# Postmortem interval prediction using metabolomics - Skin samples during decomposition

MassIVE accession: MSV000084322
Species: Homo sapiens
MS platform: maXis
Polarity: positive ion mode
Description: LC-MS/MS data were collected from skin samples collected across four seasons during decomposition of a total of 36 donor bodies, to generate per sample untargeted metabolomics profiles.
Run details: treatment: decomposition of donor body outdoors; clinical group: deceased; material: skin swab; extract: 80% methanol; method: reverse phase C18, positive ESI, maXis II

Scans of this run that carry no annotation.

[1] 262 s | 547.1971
91.0558	4
160.1020	4
169.0823	5
181.1148	4
184.1054	5
197.1906	4
233.0786	11
234.0738	6
245.0676	5
250.0992	7
261.1087	5
309.1757	5
317.1862	5
329.2190	5
337.1058	100
338.0237	5
338.1024	19
351.1804	5
407.2047	6
411.2839	4
421.2677	5
545.2746	5

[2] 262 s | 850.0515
161.0335	5
167.0926	7
170.0932	6
175.9809	6
227.1320	6
236.9448	7
314.0555	6
317.1642	6
335.1067	5
404.2457	6
439.2174	6
444.9819	6
471.1960	9
491.2524	6
543.9445	8
561.1994	9
675.9622	10
807.8679	13
808.0038	100
808.9952	33
810.0209	6
835.4464	5

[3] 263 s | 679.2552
175.1166	4
251.1242	4
285.1066	6
295.2281	6
337.0492	9
337.1039	56
338.1073	15
338.1676	4
349.1985	8
351.1480	7
351.2166	19
353.2204	8
363.2317	7
364.2138	4
365.1365	100
365.2427	4
366.0314	4
366.1082	9
366.1353	23
367.1338	10
367.1880	8
369.1928	5

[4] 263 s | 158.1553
105.0328	15
158.1540	100

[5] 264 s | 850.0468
95.0887	7
247.8935	7
247.9317	8
265.1459	8
268.1600	7
271.9319	8
289.1694	8
299.9142	8
322.1543	8
335.1929	7
359.9513	10
450.9496	9
523.2441	8
543.9540	12
643.4054	8
675.9856	20
807.6622	8
807.8099	9
807.8962	26
808.0031	100
808.9941	21
850.0452	41

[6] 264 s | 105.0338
95.0470	12
105.0337	100

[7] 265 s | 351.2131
95.0910	31
97.0631	34
181.1198	43
188.0772	30
191.1100	31
192.0655	40
195.0974	25
207.1544	38
209.1494	29
211.0528	33
215.0596	25
225.0701	32
235.1339	34
237.0972	45
251.0652	30
275.1682	25
291.1206	41
297.1677	29
311.1152	28
314.1255	32
333.3092	37
349.2038	100

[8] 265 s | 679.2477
143.1038	5
193.1182	4
257.0618	4
329.1353	4
335.1589	5
337.1024	43
338.0836	9
338.1085	11
351.1689	4
351.2091	10
352.2165	7
353.2344	8
363.1543	10
363.2176	4
365.0743	7
365.1358	100
366.1302	20
367.2211	4
369.1970	4
487.2443	4
597.9623	4
676.4018	4

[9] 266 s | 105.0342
105.0339	100
105.0702	18
105.2255	4

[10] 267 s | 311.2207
91.0504	18
93.0742	20
99.0801	15
101.1156	17
137.0926	15
157.1032	15
167.1328	18
167.1621	16
168.0798	15
173.1017	17
175.0697	18
183.1002	17
195.1051	33
196.1081	16
206.1185	16
271.2292	21
273.1714	16
275.1949	25
277.1735	19
277.2154	18
293.2082	100
294.2256	31

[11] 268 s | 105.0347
105.0025	6
105.0336	100

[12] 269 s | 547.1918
133.9763	4
141.0928	5
149.0628	5
187.1220	5
199.0864	5
221.1306	4
233.0553	10
234.0910	6
243.1442	5
261.1104	6
312.2214	4
327.2458	5
337.1069	100
338.1091	11
339.0886	5
339.1205	6
361.1835	5
487.1669	7
513.2925	6
531.3229	5
544.3912	5
545.3716	5

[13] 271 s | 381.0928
81.0711	94
109.1000	98
139.0959	58
155.1051	89
159.1291	82
161.1349	54
169.1302	59
175.1131	59
187.1518	67
194.0675	64
195.1772	53
199.1184	68
222.1225	69
233.0713	89
239.1137	54
251.1369	87
293.2062	60
319.2266	100
345.1783	63
347.2617	57
365.2401	61
379.2112	78

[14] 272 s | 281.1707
93.0765	16
101.0544	15
111.1130	14
123.0946	14
127.1098	13
135.1179	15
153.1297	15
157.1142	13
159.1164	17
181.1746	14
207.0963	18
209.1200	15
219.1387	14
225.0943	20
243.0633	15
247.1644	14
247.2349	21
263.1467	21
265.1963	13
265.2492	13
279.1415	22
281.1724	100

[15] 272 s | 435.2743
95.0447	8
109.1005	8
125.0938	8
149.0293	9
168.0647	11
173.0725	7
180.0666	8
181.1317	9
227.1249	10
233.0739	8
245.1238	17
255.1215	9
285.1078	19
289.1760	8
302.2258	8
317.1613	8
397.2039	8
397.2538	9
415.1409	10
433.2198	28
433.2569	26
435.2685	100

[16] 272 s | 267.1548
99.0514	24
119.0893	18
125.1121	5
167.0977	35
193.1189	23
210.0966	23
231.1177	18
231.2109	28
233.0733	16
249.0804	12
249.1434	16
250.1697	43
251.1705	21
251.1956	54
264.0572	24
267.1576	100

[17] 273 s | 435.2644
109.0618	8
125.0911	6
163.0454	11
175.1191	14
177.1541	10
227.1260	8
233.0817	13
233.1767	8
249.0966	7
253.1707	6
260.1646	10
264.1817	7
335.2170	6
351.1599	6
369.1955	9
398.2293	10
398.7628	7
415.2481	8
418.2755	7
433.1773	8
433.2312	37
435.2698	100

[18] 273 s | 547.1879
183.0962	8
185.1568	8
192.0647	8
193.1012	7
227.1297	8
233.0778	26
234.0816	8
245.1404	6
263.0922	7
263.1320	7
265.1406	7
279.1428	7
285.1761	6
309.1959	8
333.1769	12
335.1385	7
337.1014	100
338.0823	15
338.1094	20
341.1524	8
345.1383	7
359.1815	6

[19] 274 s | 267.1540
97.0698	20
99.0494	15
111.0836	14
141.0895	10
150.0992	7
151.1173	12
189.1649	14
196.1600	4
213.1323	18
215.1891	12
221.1528	12
231.0981	9
238.1485	11
245.0108	10
247.2369	5
249.1464	12
249.1915	10
250.1362	7
251.1436	19
253.7390	4
265.1995	14
267.1565	100

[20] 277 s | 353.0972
95.0800	12
105.0620	8
127.0734	10
153.0895	10
155.1058	12
171.0990	11
181.1262	8
183.0932	9
192.0918	13
225.0146	10
274.1933	12
285.0280	8
293.2188	11
299.1931	8
319.1661	9
334.2027	9
335.2080	9
347.1265	10
351.1432	12
351.1737	24
351.2181	64
353.0946	100

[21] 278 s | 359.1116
105.0346	13
135.0267	12
143.1032	16
149.0647	16
153.0843	18
163.0255	15
163.0793	100
164.0690	25
194.1598	14
199.1354	16
207.0850	15
215.1393	22
219.1417	15
221.1523	13
285.1309	12
298.1731	12
300.1767	14
301.0754	18
339.0753	14
340.2439	12
343.2358	12
357.2776	16

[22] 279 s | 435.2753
163.0723	44
171.1023	63
181.0875	92
185.0048	47
189.1108	51
220.1376	49
222.0785	47
233.0445	47
233.1161	60
245.1331	98
257.0531	58
266.0976	45
273.0695	65
281.1021	58
291.1597	52
398.2889	51
415.2749	47
416.2196	48
417.2435	47
418.2706	64
433.2498	88
433.2805	100

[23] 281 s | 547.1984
107.0859	10
123.0374	10
137.0661	12
155.0914	12
173.0796	8
185.1228	9
233.0784	33
237.1047	9
261.1108	9
269.0054	9
294.0747	9
335.1801	14
335.2188	23
337.1034	100
338.0951	33
339.1418	8
380.1813	12
402.2385	10
405.1879	9
527.2624	9
545.2749	12
545.3542	16

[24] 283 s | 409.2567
99.0477	66
121.0305	84
161.0845	71
170.0383	94
171.0913	75
187.0696	74
187.1325	81
195.0481	69
203.0330	87
213.1250	64
217.1511	95
219.1347	67
261.1630	100
269.0971	65
309.1317	67
374.2209	67
388.1940	71
391.2108	64
392.7840	65
407.1398	66
407.2063	93
407.2570	72

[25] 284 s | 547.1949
101.0552	6
183.1351	6
207.1076	5
219.1179	6
227.1093	5
231.1295	7
233.0801	16
261.1046	11
277.1415	5
277.2055	6
284.1941	5
319.2350	5
337.0496	16
337.1059	100
338.1055	30
339.1062	8
339.1548	5
361.2290	6
484.0453	5
515.2468	5
533.2842	6
545.3477	9

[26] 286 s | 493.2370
86.0972	9
91.0512	8
138.0524	8
140.1062	7
167.0695	8
170.1025	8
183.1276	9
247.0636	7
251.1425	10
283.1222	8
289.1570	9
291.1148	9
301.1965	7
307.1559	7
337.0946	18
390.2436	7
398.2058	8
401.1581	8
490.2731	11
491.2455	20
491.2918	8
493.2404	100

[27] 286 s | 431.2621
133.0994	52
153.0819	25
163.0486	25
189.1306	28
227.0659	24
227.1226	58
229.1404	25
233.0759	38
237.0636	26
237.1326	27
239.1293	23
243.1591	35
244.1652	42
245.1361	41
248.2000	40
265.1422	23
388.9882	23
411.2755	27
413.2453	100
416.2581	31
417.2461	23
429.2625	30

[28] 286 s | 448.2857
110.1004	67
149.0990	74
167.1040	59
169.1104	59
170.0910	60
171.0948	61
196.1392	61
211.0976	72
211.1323	98
233.0853	68
263.0739	87
275.1672	87
290.1157	65
305.1687	70
349.2073	58
352.1742	80
375.1093	66
389.0856	60
412.2609	72
431.2573	100
432.2119	64
440.1969	66

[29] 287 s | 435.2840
99.0322	60
160.0961	57
167.1020	60
195.1032	54
222.0512	50
224.1328	54
227.1077	73
233.0605	60
234.0845	49
235.0700	50
289.1733	67
339.1572	47
364.0958	46
375.1754	43
381.2142	44
382.2055	69
399.1201	46
401.2394	63
415.2599	50
433.1289	66
433.1807	59
433.2470	100

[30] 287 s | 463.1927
146.1141	14
147.0840	10
166.1341	8
232.1393	12
233.0719	10
235.0829	13
259.0894	10
260.1629	9
262.2427	10
267.1684	13
276.0700	8
280.2549	11
303.0578	12
307.1786	9
332.1696	9
347.1089	21
383.1758	8
427.3016	8
443.3628	12
461.2441	25
461.2900	10
463.1985	100
